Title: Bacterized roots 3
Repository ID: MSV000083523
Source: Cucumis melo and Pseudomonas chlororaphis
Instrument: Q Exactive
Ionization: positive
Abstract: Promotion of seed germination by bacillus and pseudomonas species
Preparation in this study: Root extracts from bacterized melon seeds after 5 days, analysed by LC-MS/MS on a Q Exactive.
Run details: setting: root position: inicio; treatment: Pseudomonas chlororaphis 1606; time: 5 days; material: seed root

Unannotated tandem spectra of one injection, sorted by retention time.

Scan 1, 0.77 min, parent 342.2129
135.1016 100
89.0599 18
342.2119 16
117.0913 7

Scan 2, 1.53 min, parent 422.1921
107.0492 100
108.0525 37
109.0548 12

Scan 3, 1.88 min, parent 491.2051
491.2109 100
335.0948 78
89.1078 10
177.9978 3
479.5822 3

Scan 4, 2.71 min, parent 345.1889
345.1889 100
229.1051 14
327.0410 6
84.9598 5
286.2928 4

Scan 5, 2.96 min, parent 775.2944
775.2951 100
361.1105 36
245.0633 35
175.0366 34
147.0443 11
395.1489 3
264.1226 2
279.9179 2
470.2381 2
475.5750 2
120.0777 2
226.0487 2
118.0841 2
170.1406 2

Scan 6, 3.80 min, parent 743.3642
683.3406 100
743.3693 67
351.1422 27
725.3762 8
103.0745 4
134.0980 4
206.7671 3
195.1956 3
312.9363 3
358.1090 3
85.9419 3
75.9548 3

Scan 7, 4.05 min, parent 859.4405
301.1190 100
859.4409 50
799.4177 46
299.1031 30
850.3134 7
470.7205 6
383.6565 5
439.4808 5
269.9470 5
